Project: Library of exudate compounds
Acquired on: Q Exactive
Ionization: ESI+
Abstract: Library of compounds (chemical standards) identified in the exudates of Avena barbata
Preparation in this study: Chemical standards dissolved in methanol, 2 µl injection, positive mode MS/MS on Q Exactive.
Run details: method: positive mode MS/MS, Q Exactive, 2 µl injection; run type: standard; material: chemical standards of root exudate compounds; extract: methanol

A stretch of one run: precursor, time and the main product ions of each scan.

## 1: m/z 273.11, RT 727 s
mz, rel. int.
129.0820, 2
156.0336, 15
174.0445, 66
175.0479, 2
192.0550, 36
231.0313, 6
255.1027, 33
256.0865, 31
257.0904, 3
273.1133, 100

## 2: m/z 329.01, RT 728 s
mz, rel. int.
98.9850, 60
174.9928, 26
176.9898, 12
212.0958, 100
213.0989, 2
251.0009, 5
252.9980, 11
288.0880, 7
329.0061, 2

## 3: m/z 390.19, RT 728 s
mz, rel. int.
57.0710, 8
71.0866, 18
118.0870, 5
149.0239, 85
167.0344, 23
255.1019, 5
272.9707, 29
273.1130, 100
274.1172, 5
291.1236, 19

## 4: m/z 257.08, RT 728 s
mz, rel. int.
140.0687, 10
156.0337, 13
174.0445, 100
175.0477, 3
192.0550, 60
216.0552, 43
234.0657, 58
235.0697, 2
239.1249, 7
240.1086, 10

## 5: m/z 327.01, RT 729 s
mz, rel. int.
98.9850, 100
162.0509, 1
174.9929, 51
251.0010, 22
327.0089, 3

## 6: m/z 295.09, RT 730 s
mz, rel. int.
59.0503, 8
88.0762, 10
184.0202, 100
190.1397, 8
240.0827, 38
253.0125, 12
254.0171, 8

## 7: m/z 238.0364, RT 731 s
mz, rel. int.
59.0503, 12
133.0871, 6
156.0336, 8
172.9885, 5
174.0445, 100
180.0092, 4
192.0550, 65
196.0267, 5
197.0603, 5
238.0374, 65

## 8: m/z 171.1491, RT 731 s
mz, rel. int.
55.0554, 1
72.0454, 21
83.0865, 4
89.0718, 45
90.0750, 1
97.1018, 1
125.1083, 1
153.0917, 1
171.1498, 100

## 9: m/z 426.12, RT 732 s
mz, rel. int.
59.0615, 100
60.0567, 13
118.0869, 3
309.0417, 21
310.0391, 3
310.0715, 1

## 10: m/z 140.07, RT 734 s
mz, rel. int.
56.9659, 9
71.9530, 4
74.0974, 5
85.0770, 8
98.0722, 5
98.9762, 86
112.0877, 16
116.9866, 100
134.9970, 90
140.0688, 14

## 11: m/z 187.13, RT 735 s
mz, rel. int.
55.0554, 1
83.0865, 9
88.0225, 77
104.9931, 91
105.0487, 1
105.9962, 2
130.9391, 1
142.0694, 2
181.0292, 2
187.1271, 100

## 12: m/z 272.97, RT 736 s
mz, rel. int.
174.0448, 17
192.0553, 16
199.0761, 5
231.0318, 6
255.1022, 9
256.0862, 8
272.9706, 100

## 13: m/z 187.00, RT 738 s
mz, rel. int.
83.0864, 8
88.0225, 74
104.9931, 100
105.0487, 4
105.9964, 1
142.0691, 3
163.0184, 5
181.0292, 7

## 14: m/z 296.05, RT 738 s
mz, rel. int.
71.9029, 5
88.0767, 20
100.0637, 4
184.0198, 100
186.1628, 4
240.0825, 53
250.9892, 32
269.0364, 30

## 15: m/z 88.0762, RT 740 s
mz, rel. int.
70.0662, 25
72.0454, 7
72.0818, 26
88.0766, 100

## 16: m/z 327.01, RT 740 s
mz, rel. int.
98.9850, 100
116.9956, 1
174.9929, 47
251.0009, 17
327.0086, 2

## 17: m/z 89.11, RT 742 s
mz, rel. int.
70.0662, 16
71.0695, 2
72.0455, 23
72.0818, 100
73.0851, 3

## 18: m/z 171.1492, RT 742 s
mz, rel. int.
55.0554, 1
72.0454, 20
83.0865, 5
89.0718, 46
90.0749, 1
93.0583, 1
114.9618, 1
125.1086, 1
153.0919, 1
171.1498, 100

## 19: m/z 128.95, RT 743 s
mz, rel. int.
55.0553, 3
57.0710, 2
62.9828, 12
69.0709, 3
70.0410, 10
83.0863, 3
86.0970, 3
87.0675, 100
88.0519, 3
112.0763, 3

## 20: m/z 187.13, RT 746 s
mz, rel. int.
83.0865, 8
88.0224, 65
104.9930, 100
105.0486, 1
105.9960, 1
130.9389, 1
142.0692, 4
163.0187, 4
181.0294, 3
187.1269, 84

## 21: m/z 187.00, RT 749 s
mz, rel. int.
83.0864, 9
88.0224, 66
104.9930, 100
105.0488, 4
142.0690, 3
163.0183, 5
181.0294, 5

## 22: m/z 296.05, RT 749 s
mz, rel. int.
68.0443, 4
87.0453, 5
87.8789, 4
88.0766, 17
184.0198, 100
211.7575, 4
219.7885, 4
240.0825, 59
250.9899, 34
269.0361, 16

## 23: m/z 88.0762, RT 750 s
mz, rel. int.
70.0661, 24
72.0454, 6
72.0818, 25
88.0766, 100

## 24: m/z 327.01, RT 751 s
mz, rel. int.
98.9850, 100
116.9954, 1
174.9927, 59
175.9965, 1
251.0011, 24
327.0077, 3

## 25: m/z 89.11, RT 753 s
mz, rel. int.
70.0661, 17
72.0454, 21
72.0818, 100
73.0852, 2

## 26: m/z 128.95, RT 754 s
mz, rel. int.
55.0554, 4
62.9828, 15
69.0708, 5
70.0410, 9
83.0863, 4
87.0674, 100
88.0516, 3
88.0768, 2
111.0815, 2
112.0759, 3

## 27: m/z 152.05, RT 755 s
mz, rel. int.
54.9824, 1
58.0662, 12
59.0741, 14
89.0607, 3
109.0656, 1
152.0478, 100

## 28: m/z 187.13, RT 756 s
mz, rel. int.
83.0864, 8
88.0225, 62
104.9931, 100
105.9962, 2
130.9387, 1
142.0689, 4
163.0183, 1
187.1270, 94

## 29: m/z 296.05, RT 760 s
mz, rel. int.
88.0766, 20
110.9799, 4
112.9108, 4
128.9540, 6
130.0614, 4
184.0200, 100
240.0830, 55
250.9896, 43
269.0355, 27

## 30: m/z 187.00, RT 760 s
mz, rel. int.
59.9914, 1
83.0865, 10
88.0225, 71
104.9931, 100
105.0487, 2
130.9388, 1
142.0688, 5
163.0187, 7
181.0296, 4
